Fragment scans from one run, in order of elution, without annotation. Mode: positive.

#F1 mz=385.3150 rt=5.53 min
83.086 / 82
91.060 / 93
95.087 / 237
105.069 / 65
135.121 / 82
137.092 / 101
149.136 / 68
154.131 / 87
197.161 / 55
216.179 / 52
267.266 / 71
324.327 / 1000
325.330 / 545
326.329 / 55
338.003 / 52
345.224 / 76
347.217 / 68
373.283 / 74
382.402 / 101

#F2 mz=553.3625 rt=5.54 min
85.032 / 141
169.050 / 207
182.990 / 100
203.031 / 107
211.134 / 739
219.128 / 110
238.152 / 110
239.097 / 97
281.298 / 84
298.222 / 90
298.336 / 100
311.273 / 124
338.319 / 94
357.196 / 659
358.191 / 107
359.195 / 114
380.161 / 97
383.205 / 141
407.279 / 1000
409.282 / 224
410.282 / 104
449.326 / 87

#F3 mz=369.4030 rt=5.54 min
95.087 / 36
97.093 / 65
142.152 / 59
175.109 / 48
202.187 / 54
227.032 / 56
261.148 / 56
309.213 / 92
310.318 / 40
324.326 / 1000
325.328 / 161
326.338 / 48
360.888 / 48
366.309 / 48
367.302 / 48

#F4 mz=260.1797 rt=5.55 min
130.065 / 362
146.062 / 883
147.088 / 415
174.057 / 298
175.062 / 1000
176.069 / 330
186.065 / 266
188.077 / 223
200.072 / 234
214.084 / 362
258.181 / 362

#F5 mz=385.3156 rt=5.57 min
91.053 / 72
95.087 / 72
123.116 / 70
135.121 / 81
153.132 / 119
154.131 / 72
161.133 / 51
162.142 / 56
205.033 / 63
296.826 / 49
324.326 / 1000
325.334 / 219
326.334 / 63
341.256 / 44
366.308 / 44

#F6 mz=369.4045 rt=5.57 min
144.051 / 51
149.136 / 38
199.054 / 44
227.186 / 46
278.206 / 40
283.268 / 40
284.202 / 42
307.171 / 55
311.295 / 38
324.327 / 1000
325.328 / 262
330.243 / 44
331.205 / 51
357.096 / 37
366.308 / 49

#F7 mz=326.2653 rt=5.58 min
135.113 / 149
159.073 / 338
163.150 / 155
166.999 / 209
172.074 / 426
173.082 / 216
184.074 / 1000
185.089 / 318
190.022 / 176
203.094 / 189
207.138 / 182
212.130 / 203
245.112 / 169
247.141 / 270
254.150 / 162
255.126 / 149
265.149 / 182
270.091 / 182
281.191 / 216
311.318 / 189
315.889 / 149
323.341 / 149

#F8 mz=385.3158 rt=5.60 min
69.070 / 57
81.071 / 47
83.086 / 50
93.066 / 47
95.087 / 86
97.063 / 106
107.084 / 57
115.077 / 76
125.133 / 66
133.106 / 43
135.121 / 76
137.134 / 100
151.151 / 62
153.126 / 294
161.138 / 166
171.135 / 66
179.147 / 90
221.108 / 67
305.220 / 43
324.330 / 1000
325.322 / 43
383.238 / 48

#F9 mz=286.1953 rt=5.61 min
110.066 / 159
130.072 / 129
142.061 / 174
146.060 / 124
148.064 / 144
174.057 / 104
175.067 / 752
176.073 / 129
181.098 / 100
186.055 / 1000
187.060 / 338
188.072 / 269
189.084 / 115
198.102 / 95
199.126 / 119
200.063 / 139
201.083 / 134
202.087 / 104
229.102 / 134
242.113 / 144
284.338 / 95

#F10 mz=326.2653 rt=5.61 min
91.060 / 168
92.060 / 205
137.069 / 211
159.070 / 447
172.075 / 342
173.041 / 168
177.013 / 205
184.077 / 1000
185.085 / 304
186.094 / 186
189.049 / 248
198.093 / 186
202.115 / 248
230.155 / 205
253.116 / 304
258.077 / 193
268.178 / 199
273.145 / 211
286.141 / 267
297.277 / 205
305.131 / 261
324.190 / 205

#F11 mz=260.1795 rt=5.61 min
147.073 / 278
148.072 / 422
158.062 / 255
172.078 / 389
175.065 / 1000
186.063 / 578
188.081 / 233
189.084 / 233
258.149 / 245

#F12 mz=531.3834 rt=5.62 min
81.071 / 118
83.088 / 127
93.069 / 67
95.084 / 136
105.072 / 72
107.089 / 90
109.103 / 122
111.113 / 64
121.102 / 164
135.119 / 420
137.135 / 330
153.130 / 1000
161.134 / 395
162.136 / 90
163.149 / 148
171.139 / 384
172.141 / 74
179.145 / 377
180.147 / 237
181.159 / 219
199.169 / 73
531.384 / 72

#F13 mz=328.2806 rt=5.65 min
72.085 / 68
84.053 / 83
159.069 / 228
161.122 / 105
168.081 / 97
172.081 / 248
173.101 / 66
184.080 / 410
186.221 / 60
198.103 / 111
201.084 / 57
203.104 / 63
213.117 / 74
221.071 / 83
227.168 / 71
241.113 / 91
245.108 / 74
255.209 / 88
266.168 / 88
282.231 / 80
301.081 / 77
326.245 / 1000

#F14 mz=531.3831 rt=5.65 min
81.031 / 104
83.087 / 101
97.064 / 107
101.058 / 101
105.069 / 95
107.091 / 142
119.088 / 101
121.101 / 133
135.117 / 269
137.135 / 220
151.152 / 95
153.129 / 1000
159.074 / 104
161.132 / 407
163.149 / 370
171.141 / 465
172.141 / 107
179.147 / 185
181.158 / 665
199.169 / 335
349.181 / 98
531.391 / 477

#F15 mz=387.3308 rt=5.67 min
82.073 / 49
95.087 / 51
109.106 / 57
110.076 / 52
137.137 / 32
142.168 / 66
153.137 / 49
163.149 / 135
181.158 / 81
205.162 / 45
243.196 / 44
255.158 / 35
274.954 / 47
314.250 / 35
324.008 / 44
324.100 / 42
324.327 / 1000
325.333 / 242
326.346 / 45
346.233 / 39
356.171 / 32

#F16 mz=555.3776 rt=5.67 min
93.072 / 113
151.034 / 117
169.049 / 205
187.059 / 159
211.136 / 417
212.131 / 113
240.154 / 106
258.088 / 120
283.120 / 113
289.017 / 113
313.223 / 102
357.187 / 646
358.202 / 194
383.204 / 282
384.187 / 95
385.213 / 279
397.328 / 109
407.287 / 95
408.278 / 120
409.291 / 1000
410.289 / 516
553.323 / 392

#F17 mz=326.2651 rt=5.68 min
116.999 / 227
146.024 / 233
159.069 / 860
168.086 / 213
169.090 / 273
170.061 / 247
172.079 / 300
184.079 / 1000
185.088 / 646
186.094 / 327
186.229 / 167
190.023 / 140
199.096 / 187
201.110 / 133
211.946 / 147
212.020 / 167
229.074 / 173
241.063 / 227
307.217 / 247

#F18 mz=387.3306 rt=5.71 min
73.029 / 71
83.086 / 63
91.054 / 42
93.072 / 147
97.068 / 46
111.085 / 44
135.114 / 51
153.126 / 100
163.151 / 102
179.139 / 42
181.158 / 81
182.180 / 76
189.066 / 41
199.180 / 56
267.271 / 44
269.255 / 41
310.263 / 51
324.328 / 1000
325.329 / 362
326.318 / 58
384.357 / 44
385.362 / 49

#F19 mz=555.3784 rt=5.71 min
98.954 / 97
169.048 / 75
179.114 / 69
187.061 / 75
211.137 / 555
229.151 / 88
239.159 / 221
240.173 / 80
281.139 / 83
294.164 / 72
340.187 / 86
357.191 / 561
358.191 / 254
359.196 / 163
373.161 / 69
383.200 / 77
385.226 / 356
386.226 / 102
409.293 / 1000
410.302 / 497
411.329 / 80
553.336 / 163

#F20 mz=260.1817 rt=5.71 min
118.070 / 121
146.062 / 330
159.057 / 126
175.067 / 1000
176.064 / 236
186.057 / 632
187.073 / 110
188.077 / 264
230.145 / 170
244.185 / 71
245.177 / 104
258.165 / 110

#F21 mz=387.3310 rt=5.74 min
69.070 / 64
71.092 / 53
95.112 / 64
97.105 / 85
107.084 / 69
109.105 / 73
125.105 / 69
135.121 / 217
153.126 / 206
163.151 / 217
164.145 / 78
171.152 / 53
181.161 / 94
182.172 / 55
200.144 / 53
310.308 / 80
324.330 / 1000
325.332 / 240
326.318 / 55
346.221 / 66
371.341 / 62
384.343 / 60

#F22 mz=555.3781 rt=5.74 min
100.993 / 49
169.053 / 47
170.053 / 63
202.124 / 65
211.134 / 593
212.129 / 49
239.168 / 204
240.177 / 49
254.862 / 57
277.209 / 53
310.207 / 55
331.148 / 65
357.192 / 747
358.194 / 235
385.218 / 441
386.201 / 63
409.292 / 1000
410.298 / 253
451.308 / 59
511.894 / 53
517.331 / 49
551.990 / 73

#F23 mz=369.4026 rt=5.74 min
97.105 / 47
100.111 / 34
102.969 / 55
135.121 / 36
142.160 / 33
186.055 / 41
305.209 / 38
324.325 / 1000
325.333 / 229
326.332 / 117
366.334 / 38

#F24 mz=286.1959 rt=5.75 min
70.069 / 254
133.055 / 333
146.062 / 544
147.112 / 237
173.024 / 202
174.057 / 254
175.066 / 1000
176.064 / 245
184.078 / 219
186.057 / 939
187.056 / 281
188.071 / 886
189.079 / 202
200.076 / 412
201.074 / 263
202.089 / 245
214.085 / 289
230.116 / 254
269.244 / 167
270.197 / 202

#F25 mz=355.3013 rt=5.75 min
102.098 / 259
138.094 / 241
159.068 / 375
160.069 / 322
172.078 / 1000
185.082 / 214
186.085 / 286
207.074 / 196
212.112 / 196
214.094 / 223
223.017 / 170
228.136 / 223
239.887 / 259
284.333 / 188
294.350 / 214
296.212 / 268
298.840 / 268
303.174 / 232
324.340 / 223
352.252 / 143
353.257 / 188
353.344 / 268

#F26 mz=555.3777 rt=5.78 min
129.056 / 69
187.065 / 135
188.060 / 296
211.132 / 401
212.131 / 79
239.161 / 229
240.169 / 62
252.750 / 58
265.118 / 69
298.245 / 58
348.382 / 69
354.338 / 56
357.189 / 850
358.188 / 141
359.172 / 62
385.220 / 206
387.241 / 79
409.290 / 1000
410.292 / 240
443.268 / 77
465.356 / 58
553.345 / 58

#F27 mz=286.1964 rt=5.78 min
112.115 / 133
146.059 / 308
147.056 / 200
148.072 / 144
163.094 / 154
170.069 / 118
174.085 / 138
175.064 / 431
176.073 / 123
186.056 / 1000
187.053 / 123
188.067 / 615
198.093 / 108
200.068 / 103
203.085 / 97
225.116 / 159
242.123 / 159

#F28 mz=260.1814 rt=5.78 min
95.062 / 157
142.069 / 126
175.067 / 1000
176.070 / 323
186.056 / 71
187.065 / 141
189.075 / 247
230.165 / 101
258.148 / 106

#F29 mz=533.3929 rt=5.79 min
85.029 / 60
95.087 / 60
97.093 / 110
101.064 / 57
107.087 / 50
109.105 / 51
121.103 / 57
125.098 / 62
135.113 / 280
153.130 / 501
154.129 / 203
161.138 / 53
163.151 / 644
164.153 / 103
171.142 / 564
172.142 / 165
181.159 / 1000
182.167 / 120
199.168 / 409
200.176 / 55
296.333 / 57
443.509 / 55

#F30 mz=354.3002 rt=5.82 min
130.065 / 441
167.156 / 338
168.088 / 367
172.070 / 529
173.086 / 1000
174.082 / 412
186.101 / 647
198.093 / 456
200.108 / 353
201.119 / 324
205.125 / 544
247.869 / 338
284.193 / 456
306.100 / 544
352.271 / 618

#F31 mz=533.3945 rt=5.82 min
71.049 / 31
83.086 / 75
95.087 / 45
97.097 / 37
109.105 / 52
111.114 / 35
121.104 / 49
125.103 / 51
135.120 / 259
136.125 / 41
139.111 / 33
153.130 / 1000
154.136 / 67
163.150 / 664
164.151 / 82
171.140 / 472
172.142 / 67
181.161 / 843
182.160 / 50
199.172 / 407
200.174 / 73
413.329 / 53

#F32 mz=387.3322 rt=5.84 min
82.079 / 39
93.071 / 72
95.087 / 87
97.099 / 75
102.072 / 33
107.084 / 69
115.070 / 34
121.102 / 66
122.107 / 37
127.116 / 46
135.116 / 73
153.129 / 61
163.149 / 380
179.088 / 42
182.163 / 35
199.180 / 69
206.167 / 45
263.036 / 34
275.133 / 33
324.330 / 1000
325.336 / 174
384.358 / 96

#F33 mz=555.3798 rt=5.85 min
97.105 / 44
121.995 / 45
143.089 / 45
169.049 / 124
187.055 / 118
193.119 / 44
211.131 / 838
212.129 / 97
239.163 / 170
240.170 / 47
323.136 / 44
331.137 / 63
334.952 / 39
340.333 / 50
357.188 / 1000
358.191 / 55
385.220 / 279
386.226 / 39
409.290 / 953
410.294 / 220
411.299 / 90
451.320 / 40

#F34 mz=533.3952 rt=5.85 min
83.088 / 78
95.087 / 75
97.094 / 91
107.089 / 141
109.104 / 106
111.120 / 86
121.102 / 67
123.116 / 50
125.101 / 54
135.118 / 224
136.123 / 97
153.130 / 1000
154.133 / 159
157.126 / 38
163.150 / 777
164.154 / 183
171.138 / 353
172.143 / 64
181.161 / 999
182.164 / 80
199.171 / 603
400.153 / 50

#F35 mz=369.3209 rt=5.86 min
85.097 / 35
100.118 / 40
109.105 / 44
142.160 / 53
163.124 / 46
166.062 / 40
172.095 / 49
175.101 / 40
181.158 / 46
202.196 / 32
283.302 / 33
297.277 / 47
324.329 / 1000
324.708 / 32
325.335 / 316
326.329 / 38
327.274 / 38
328.232 / 36
366.315 / 43

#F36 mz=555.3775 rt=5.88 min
85.026 / 77
95.087 / 88
102.098 / 88
169.050 / 169
187.064 / 97
203.094 / 88
211.132 / 696
212.130 / 160
239.162 / 213
240.153 / 91
301.146 / 146
302.209 / 80
329.237 / 88
340.324 / 155
354.334 / 113
357.186 / 890
385.213 / 249
409.153 / 105
409.295 / 1000
410.317 / 124
411.296 / 86
501.249 / 83

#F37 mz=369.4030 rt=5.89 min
109.105 / 33
174.991 / 30
188.077 / 34
195.099 / 40
197.000 / 32
202.096 / 33
267.166 / 37
323.388 / 32
323.908 / 30
324.325 / 1000
325.329 / 226
326.341 / 52
327.400 / 53
342.258 / 34
354.331 / 45

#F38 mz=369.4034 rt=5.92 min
142.160 / 71
161.121 / 38
203.112 / 30
241.211 / 43
267.286 / 30
285.160 / 31
302.120 / 35
324.326 / 1000
325.334 / 184
326.333 / 33
340.186 / 58
366.321 / 31
367.370 / 35

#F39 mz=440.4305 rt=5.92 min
81.065 / 70
85.067 / 83
147.104 / 67
173.964 / 57
223.159 / 75
242.152 / 132
251.020 / 75
259.174 / 52
264.164 / 101
282.293 / 52
283.260 / 264
284.273 / 106
285.268 / 57
300.292 / 181
301.301 / 52
340.319 / 1000
340.903 / 59
341.333 / 127

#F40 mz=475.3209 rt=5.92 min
132.093 / 90
160.120 / 72
194.086 / 93
234.087 / 66
251.047 / 1000
252.061 / 69
253.044 / 63
305.086 / 63
307.110 / 707
308.116 / 51
309.107 / 75
331.345 / 57
363.173 / 605
364.159 / 84
365.173 / 48
419.228 / 72
428.351 / 66
434.348 / 75
436.116 / 72
473.475 / 72

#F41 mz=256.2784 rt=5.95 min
88.085 / 606
93.072 / 656
97.099 / 557
109.099 / 377
116.063 / 361
144.143 / 328
149.144 / 443
167.148 / 459
175.068 / 1000
186.068 / 410
187.187 / 574
219.226 / 475

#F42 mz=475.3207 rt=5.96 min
167.115 / 59
172.112 / 44
251.048 / 298
252.055 / 48
256.268 / 79
307.113 / 1000
308.116 / 98
309.112 / 48
326.122 / 59
363.172 / 433
364.176 / 118
424.338 / 46
472.289 / 79

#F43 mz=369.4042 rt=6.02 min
146.062 / 64
153.133 / 37
239.108 / 54
249.276 / 56
271.246 / 40
317.206 / 50
320.301 / 40
324.328 / 1000
325.334 / 312
330.198 / 48
367.311 / 52

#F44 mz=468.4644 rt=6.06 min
79.058 / 88
95.087 / 80
102.092 / 73
116.062 / 70
128.110 / 68
184.173 / 73
194.077 / 105
210.122 / 65
238.173 / 60
258.150 / 63
311.296 / 611
312.301 / 281
328.319 / 549
329.332 / 55
354.321 / 58
368.357 / 1000
369.357 / 155
394.365 / 75
395.374 / 83
399.351 / 78
412.384 / 80
450.544 / 63

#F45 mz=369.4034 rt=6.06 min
109.106 / 99
135.122 / 63
159.065 / 96
229.199 / 102
263.223 / 107
300.086 / 66
324.327 / 1000
325.333 / 311
366.310 / 96
367.287 / 69

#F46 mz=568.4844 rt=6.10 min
84.077 / 84
102.092 / 174
123.117 / 233
184.173 / 87
187.065 / 68
214.113 / 121
219.169 / 78
239.167 / 78
279.304 / 102
303.308 / 78
311.293 / 543
317.195 / 87
328.320 / 155
352.236 / 65
354.344 / 121
368.351 / 1000
369.358 / 140
371.353 / 75
372.226 / 84
419.390 / 68
423.317 / 96
439.732 / 81

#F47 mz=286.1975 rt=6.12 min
128.052 / 183
130.065 / 155
132.082 / 275
146.062 / 232
147.072 / 563
158.064 / 310
159.073 / 197
172.078 / 261
174.057 / 641
175.066 / 1000
176.077 / 148
176.149 / 169
185.846 / 148
186.060 / 739
187.061 / 197
188.077 / 190
189.084 / 261
200.066 / 190
205.198 / 134
207.166 / 239
284.171 / 141
284.289 / 310

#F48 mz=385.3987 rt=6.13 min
191.140 / 61
193.154 / 56
324.330 / 1000
325.331 / 271
326.335 / 59
327.078 / 120
343.261 / 56
364.323 / 64

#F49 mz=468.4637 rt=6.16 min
85.068 / 55
102.092 / 65
205.043 / 41
215.131 / 61
244.170 / 71
259.174 / 39
286.001 / 37
290.177 / 55
311.299 / 696
312.307 / 124
328.325 / 229
354.344 / 59
368.355 / 1000
369.349 / 308
370.352 / 39
388.207 / 53
394.373 / 71

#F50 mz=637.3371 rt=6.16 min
163.014 / 202
168.006 / 92
239.048 / 69
240.064 / 72
337.026 / 254
337.137 / 84
337.230 / 75
338.025 / 141
393.086 / 455
394.085 / 277
405.154 / 72
429.012 / 86
469.117 / 121
490.293 / 75
497.290 / 69
525.180 / 464
526.181 / 135
557.379 / 69
581.252 / 1000
582.249 / 412
583.249 / 161
584.039 / 89

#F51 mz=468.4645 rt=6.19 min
81.071 / 68
85.068 / 73
95.087 / 51
102.094 / 126
123.124 / 51
128.110 / 43
151.152 / 45
181.124 / 68
189.058 / 79
311.300 / 425
312.303 / 218
328.320 / 226
329.315 / 81
330.164 / 47
350.086 / 75
368.352 / 1000
369.354 / 252
412.384 / 43
427.232 / 51

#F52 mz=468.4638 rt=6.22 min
102.092 / 88
123.117 / 131
128.088 / 68
144.082 / 102
172.112 / 71
206.149 / 57
242.064 / 68
268.273 / 77
283.280 / 74
309.298 / 74
311.298 / 861
312.300 / 193
328.320 / 344
329.323 / 134
330.696 / 97
351.292 / 62
368.352 / 1000
369.362 / 210
370.359 / 94
383.188 / 77
412.384 / 54
414.366 / 68

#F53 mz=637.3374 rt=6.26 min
83.050 / 46
147.120 / 163
163.020 / 32
239.051 / 46
283.097 / 35
295.111 / 35
337.026 / 345
393.089 / 346
469.114 / 45
491.790 / 30
525.179 / 303
526.181 / 48
581.242 / 1000
582.245 / 186
583.253 / 38

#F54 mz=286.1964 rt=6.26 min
132.042 / 77
157.102 / 88
162.053 / 81
174.057 / 116
175.063 / 289
184.078 / 67
186.056 / 1000
198.102 / 120
199.153 / 74
201.083 / 116
203.094 / 81
232.180 / 85
272.205 / 127
273.201 / 194
284.300 / 88

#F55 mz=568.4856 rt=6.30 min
163.093 / 44
213.153 / 52
223.093 / 46
225.259 / 44
311.297 / 132
312.295 / 53
313.312 / 65
328.324 / 65
354.332 / 55
357.723 / 71
360.247 / 36
368.352 / 1000
369.360 / 248
411.180 / 48

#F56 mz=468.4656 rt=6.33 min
85.065 / 89
102.092 / 127
107.091 / 59
123.122 / 142
146.116 / 48
153.133 / 48
165.159 / 48
182.154 / 48
261.145 / 54
267.261 / 46
311.298 / 734
312.299 / 162
314.317 / 53
323.182 / 49
328.321 / 132
329.326 / 81
368.213 / 68
368.353 / 1000
369.356 / 173
394.373 / 45
412.393 / 53
420.356 / 43

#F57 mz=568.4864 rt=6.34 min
102.092 / 71
123.116 / 52
128.109 / 44
163.110 / 38
164.023 / 38
239.088 / 42
261.107 / 52
311.298 / 226
312.283 / 99
313.216 / 42
363.266 / 40
368.358 / 1000
369.356 / 290
370.356 / 56
395.366 / 30
396.426 / 38

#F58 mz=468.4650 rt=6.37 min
95.087 / 37
103.092 / 44
259.092 / 33
310.375 / 37
311.295 / 565
312.303 / 115
313.313 / 64
328.325 / 160
329.327 / 58
337.254 / 32
352.164 / 37
355.341 / 36
368.352 / 1000
369.356 / 115
370.371 / 35
381.219 / 32
391.303 / 54
394.368 / 68
412.384 / 43
433.380 / 39
450.368 / 32
466.416 / 51

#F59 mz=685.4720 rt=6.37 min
167.998 / 894
219.169 / 947
229.160 / 605
259.165 / 579
283.270 / 658
288.193 / 552
293.214 / 1000
301.213 / 842
312.309 / 947
316.219 / 1000
325.202 / 631
353.385 / 500
409.257 / 894
439.251 / 710
440.200 / 500
442.235 / 763
498.278 / 631
553.332 / 710
591.457 / 526
683.439 / 447

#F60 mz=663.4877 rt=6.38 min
147.127 / 87
171.118 / 102
301.210 / 131
304.241 / 93
307.120 / 93
314.250 / 114
327.073 / 93
331.311 / 93
357.133 / 93
383.134 / 324
439.203 / 732
440.207 / 120
440.334 / 85
449.733 / 85
495.266 / 1000
496.267 / 621
497.253 / 90
533.489 / 140
551.325 / 834
552.317 / 149
607.390 / 714
608.390 / 122

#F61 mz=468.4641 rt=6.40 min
85.068 / 42
102.098 / 78
122.114 / 55
123.117 / 38
172.103 / 60
177.115 / 55
218.170 / 42
250.183 / 35
254.150 / 45
255.147 / 60
267.271 / 48
311.296 / 561
312.306 / 140
328.325 / 319
329.341 / 52
368.354 / 1000
369.358 / 145
370.396 / 35
394.386 / 45
412.383 / 37
452.182 / 48
466.432 / 52

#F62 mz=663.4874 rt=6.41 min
150.135 / 68
163.069 / 75
177.157 / 87
188.069 / 77
296.157 / 87
327.090 / 63
351.984 / 60
363.169 / 63
383.145 / 338
384.149 / 106
395.259 / 65
439.205 / 464
440.210 / 142
441.211 / 89
495.265 / 1000
496.267 / 82
497.262 / 220
551.329 / 872
552.331 / 580
607.395 / 292
608.387 / 82
661.456 / 152

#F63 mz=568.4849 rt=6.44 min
102.092 / 109
123.118 / 119
135.118 / 74
140.116 / 66
164.145 / 54
235.142 / 54
243.152 / 66
250.193 / 54
267.271 / 54
272.075 / 56
294.064 / 161
294.208 / 76
311.297 / 372
312.303 / 95
328.313 / 48
339.235 / 50
368.353 / 1000
369.350 / 282
370.352 / 64
394.367 / 70
395.368 / 52
498.926 / 78

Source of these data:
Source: Pseudomonas aeruginosa
Acquired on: microTOF LC
This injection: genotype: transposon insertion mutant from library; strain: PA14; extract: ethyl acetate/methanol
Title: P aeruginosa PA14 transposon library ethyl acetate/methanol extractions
